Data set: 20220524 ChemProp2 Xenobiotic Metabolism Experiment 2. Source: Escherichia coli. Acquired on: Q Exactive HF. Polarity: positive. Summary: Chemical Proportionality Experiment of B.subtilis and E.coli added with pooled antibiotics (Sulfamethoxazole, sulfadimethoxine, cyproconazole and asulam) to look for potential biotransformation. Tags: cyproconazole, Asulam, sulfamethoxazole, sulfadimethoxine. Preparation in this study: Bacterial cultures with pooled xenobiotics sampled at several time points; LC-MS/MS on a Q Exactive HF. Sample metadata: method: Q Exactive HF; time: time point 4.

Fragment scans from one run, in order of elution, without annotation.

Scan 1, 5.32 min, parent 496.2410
57.0342 = 20
117.0550 = 31
124.9376 = 92
142.9480 = 24
167.9796 = 100
185.9899 = 43
193.0502 = 4
198.9732 = 4
205.9691 = 4
227.1504 = 4
303.3194 = 5
375.7768 = 4
435.1866 = 36
453.2005 = 25
496.2408 = 88

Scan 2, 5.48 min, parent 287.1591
62.9823 = 100
104.9922 = 10
118.8534 = 2
217.8885 = 4
217.9144 = 17
287.1594 = 61

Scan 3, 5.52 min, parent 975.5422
124.9374 = 11
167.9798 = 29
185.9899 = 5
303.3313 = 5
445.2413 = 3
449.2034 = 100
510.2557 = 77

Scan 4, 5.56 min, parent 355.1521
76.8933 = 6
91.0577 = 9
142.9383 = 59
221.8255 = 23
285.0085 = 10
324.7989 = 7
355.1516 = 100

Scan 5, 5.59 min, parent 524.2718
62.9822 = 5
100.9083 = 3
124.9375 = 96
142.9480 = 21
167.9796 = 90
185.9901 = 42
198.9735 = 6
218.7453 = 8
218.7713 = 20
274.7351 = 4
463.2188 = 39
481.2263 = 16
498.4055 = 4
524.2706 = 100

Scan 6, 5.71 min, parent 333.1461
57.0705 = 7
74.0358 = 6
79.0604 = 5
104.0529 = 13
132.8717 = 6
165.0542 = 9
218.7523 = 44
218.7776 = 8
234.2416 = 8
303.3297 = 10
318.9144 = 7
333.1458 = 100

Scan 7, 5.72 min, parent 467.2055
62.9824 = 25
120.0809 = 100
192.9101 = 5
198.9646 = 56
225.1026 = 14
242.9547 = 26
311.0900 = 31
336.4134 = 5
355.0787 = 45
467.2041 = 54

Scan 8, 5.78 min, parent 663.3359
96.9063 = 3
136.0620 = 26
206.7756 = 3
224.8455 = 5
543.3896 = 19
663.3353 = 100

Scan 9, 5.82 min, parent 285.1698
80.9483 = 3
137.0087 = 2
149.0179 = 4
153.0034 = 8
155.0188 = 19
171.0138 = 100
194.0294 = 2
217.7952 = 3
217.8211 = 17
221.1022 = 4
237.0972 = 14

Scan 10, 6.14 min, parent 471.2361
55.0176 = 3
80.9480 = 7
82.9454 = 4
142.9386 = 25
218.0590 = 35
227.8860 = 4
303.3228 = 7
471.2355 = 100

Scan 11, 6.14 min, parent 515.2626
69.0657 = 4
69.8845 = 4
90.9765 = 5
95.9029 = 4
123.9151 = 4
142.9384 = 17
224.8935 = 10
241.9925 = 4
342.1441 = 5
395.3133 = 5
435.3018 = 6
450.7135 = 6
515.2628 = 100

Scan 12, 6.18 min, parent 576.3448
57.0705 = 13
74.0970 = 100
98.0800 = 4
122.0212 = 4
217.8275 = 13
217.8538 = 37
303.3362 = 10
323.0520 = 5

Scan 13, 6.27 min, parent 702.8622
90.9771 = 73
93.0520 = 5
158.9639 = 61
226.9511 = 100
362.9210 = 6
532.5947 = 4
595.5820 = 4
614.7689 = 4

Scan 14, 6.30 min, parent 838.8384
90.9770 = 47
158.9638 = 53
226.9265 = 7
226.9513 = 100
294.9383 = 7
303.3144 = 8
303.3506 = 5
362.9269 = 17
678.1575 = 5
767.6293 = 5

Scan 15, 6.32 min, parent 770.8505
68.0999 = 3
86.0193 = 3
90.9771 = 57
129.9036 = 3
158.9640 = 60
217.9567 = 12
217.9837 = 18
226.9513 = 100
303.3286 = 6
347.9626 = 3
362.9241 = 11
491.7420 = 3
601.7897 = 4

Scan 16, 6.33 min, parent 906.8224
90.9770 = 42
131.0723 = 4
158.9640 = 40
217.8637 = 25
217.8910 = 19
226.9510 = 100
226.9760 = 6
294.9361 = 5
299.0535 = 4
303.3212 = 9
362.9264 = 15
386.2735 = 4
426.9979 = 4
430.9121 = 9
580.1963 = 5

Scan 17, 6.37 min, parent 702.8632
65.9145 = 5
90.9771 = 70
158.9641 = 62
226.9511 = 100
292.2982 = 6
303.3305 = 11
362.9265 = 6
374.3462 = 5
566.8478 = 5

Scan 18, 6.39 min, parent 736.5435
57.0705 = 13
74.0970 = 100
303.3459 = 5
365.7660 = 5
383.1459 = 6
495.2618 = 14
607.3887 = 6
616.4380 = 8

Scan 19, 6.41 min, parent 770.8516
90.9771 = 60
158.9643 = 55
199.1686 = 5
226.9512 = 100
303.3319 = 12
308.3171 = 4
358.0443 = 4
362.9274 = 8
401.3405 = 4
442.6515 = 4
619.6924 = 4
681.5906 = 4

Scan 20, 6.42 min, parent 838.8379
90.9771 = 48
121.0359 = 4
158.9642 = 52
224.8798 = 5
224.9011 = 9
226.9510 = 100
294.9388 = 6
362.9245 = 20
430.9159 = 5
567.0728 = 5
645.4579 = 6

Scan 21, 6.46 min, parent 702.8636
57.0703 = 3
89.0602 = 2
89.9117 = 2
90.9771 = 78
131.0257 = 2
158.9639 = 64
215.1277 = 2
226.9512 = 100
362.9237 = 5

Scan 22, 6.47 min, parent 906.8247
78.9442 = 4
90.9771 = 53
91.0638 = 5
158.9641 = 42
190.8895 = 4
224.8920 = 11
226.9514 = 100
303.3216 = 5
362.9269 = 23
430.9124 = 12
487.7034 = 5
762.5641 = 6
847.1377 = 4

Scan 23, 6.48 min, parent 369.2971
96.9220 = 13
205.1253 = 5
217.9724 = 6
303.3099 = 9
303.3439 = 11
369.2980 = 100

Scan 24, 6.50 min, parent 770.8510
90.9771 = 69
158.9642 = 63
226.9515 = 100
303.3145 = 6
362.9258 = 11
494.2328 = 3
619.5078 = 3
768.8359 = 4

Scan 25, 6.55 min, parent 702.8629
90.9771 = 64
158.9639 = 55
226.9312 = 2
226.9512 = 100
303.3327 = 3
362.9252 = 6

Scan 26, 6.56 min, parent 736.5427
57.0705 = 14
74.0969 = 100
106.8972 = 4
176.0327 = 5
177.1070 = 5
303.3440 = 10
383.1413 = 6
445.4980 = 5
495.2663 = 7
508.7323 = 5
551.3259 = 11
607.3911 = 5

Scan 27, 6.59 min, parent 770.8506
70.8797 = 3
83.8945 = 3
90.9770 = 63
94.8886 = 3
158.9640 = 64
226.9264 = 6
226.9514 = 100
303.3477 = 6
362.9233 = 10
383.2346 = 3

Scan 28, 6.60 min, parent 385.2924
143.0609 = 11
144.0676 = 9
161.0710 = 11
168.1387 = 6
224.8883 = 12
303.3365 = 7
332.0889 = 6
332.9628 = 6
385.2870 = 100

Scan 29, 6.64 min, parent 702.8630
90.9770 = 72
158.9640 = 63
226.9513 = 100
362.9258 = 5
530.0479 = 2
532.1396 = 2

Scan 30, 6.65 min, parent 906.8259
86.0201 = 3
90.9770 = 41
158.9640 = 45
226.9511 = 100
294.9384 = 5
303.3081 = 7
303.3446 = 7
323.3656 = 4
325.0511 = 3
362.9305 = 17
430.9121 = 6
594.4868 = 4

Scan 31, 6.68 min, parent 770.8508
90.9771 = 61
158.9639 = 59
226.9514 = 100
294.9388 = 3
303.3355 = 7
362.9263 = 11

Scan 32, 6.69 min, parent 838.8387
90.9770 = 52
158.9641 = 62
183.9475 = 3
226.9515 = 100
294.9363 = 4
303.3360 = 6
362.9269 = 19
430.9122 = 5
499.2922 = 4

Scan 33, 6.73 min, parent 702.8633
90.9771 = 68
158.9640 = 60
226.9513 = 100
294.9389 = 2
303.3298 = 5
344.0573 = 2
362.9259 = 6

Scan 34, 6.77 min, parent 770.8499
90.9770 = 57
158.9640 = 63
226.9513 = 100
226.9730 = 2
294.9394 = 5
303.3321 = 3
362.9266 = 10

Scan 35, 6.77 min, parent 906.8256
88.9259 = 3
90.9771 = 39
158.9642 = 44
226.9266 = 5
226.9513 = 100
294.9402 = 4
303.3269 = 5
349.8095 = 3
362.9267 = 24
420.3008 = 3
430.9135 = 7
518.5983 = 3
520.1073 = 3

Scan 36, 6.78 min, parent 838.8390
81.8696 = 2
90.9770 = 48
158.9641 = 49
219.0505 = 12
219.0763 = 7
226.9514 = 100
233.2805 = 2
294.9380 = 8
362.9272 = 19
430.9089 = 3

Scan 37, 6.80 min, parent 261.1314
70.0656 = 6
107.0490 = 4
136.0757 = 8
218.7481 = 13
261.1308 = 100

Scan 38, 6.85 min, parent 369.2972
96.9216 = 10
113.9808 = 6
224.8749 = 12
224.8971 = 12
369.2974 = 100

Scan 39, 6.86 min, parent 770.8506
72.9067 = 2
90.9771 = 63
158.9641 = 62
226.9513 = 100
294.9390 = 4
303.3183 = 4
303.3517 = 3
362.9264 = 10
648.4645 = 2

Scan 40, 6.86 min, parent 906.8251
90.0418 = 2
90.9771 = 44
158.9640 = 54
163.9537 = 3
226.9513 = 100
249.2301 = 4
294.9409 = 3
299.0038 = 3
303.3209 = 5
328.3047 = 3
339.8846 = 3
362.9261 = 19
430.9114 = 8
871.3074 = 4

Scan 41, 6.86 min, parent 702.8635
90.9771 = 65
158.9641 = 57
217.9579 = 17
226.9513 = 100
294.9377 = 2
362.9276 = 5

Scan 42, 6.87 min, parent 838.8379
90.9771 = 44
112.0348 = 2
158.9639 = 41
226.9513 = 100
294.9388 = 6
303.3341 = 6
362.9251 = 16
430.9131 = 5
554.4462 = 2
599.1576 = 2

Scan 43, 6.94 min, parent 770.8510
90.9771 = 55
158.9641 = 50
226.9513 = 100
294.9382 = 2
303.3421 = 3
340.8198 = 2
362.9264 = 10

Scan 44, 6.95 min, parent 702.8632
90.9771 = 72
158.9641 = 58
226.9513 = 100
226.9891 = 2
294.9390 = 2
362.9270 = 6

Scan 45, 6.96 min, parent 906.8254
81.9771 = 2
90.9771 = 42
158.9641 = 50
184.8552 = 3
189.0422 = 3
218.9972 = 19
226.9512 = 100
230.9270 = 3
294.9385 = 7
303.3374 = 3
311.0154 = 3
362.9254 = 24
430.9128 = 7
449.4073 = 3
544.4164 = 3
767.9037 = 3

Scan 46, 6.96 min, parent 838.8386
90.9771 = 47
110.0028 = 2
127.8933 = 2
158.9640 = 50
226.9512 = 100
226.9766 = 5
294.9379 = 4
303.3214 = 7
346.4070 = 2
362.9261 = 20
430.9132 = 5
624.2031 = 2

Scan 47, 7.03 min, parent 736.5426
57.0705 = 13
74.0970 = 100
90.9768 = 5
131.0801 = 3
158.9639 = 4
224.8896 = 6
226.9508 = 4
257.8917 = 3
327.0749 = 5
383.1337 = 4
392.3111 = 3
439.2004 = 4
495.2606 = 11
500.4286 = 4

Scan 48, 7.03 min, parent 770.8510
90.9770 = 58
158.9640 = 50
223.0437 = 5
226.9513 = 100
294.9364 = 4
362.9263 = 11

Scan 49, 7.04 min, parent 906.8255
77.9133 = 2
90.9770 = 41
130.9384 = 2
158.9640 = 43
226.9513 = 100
226.9765 = 5
294.9398 = 6
347.3794 = 3
362.9255 = 23
430.9130 = 9
634.3076 = 3

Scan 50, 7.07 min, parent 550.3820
57.0706 = 15
74.0970 = 100
75.9751 = 6
118.8364 = 5
145.8194 = 6
204.2155 = 6
218.9168 = 6
224.8728 = 8
224.8945 = 12
273.0558 = 7
388.2350 = 6
431.1728 = 6
471.1668 = 7

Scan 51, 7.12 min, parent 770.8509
90.9771 = 63
158.9639 = 60
226.9513 = 100
294.9371 = 2
303.3444 = 3
362.9266 = 10
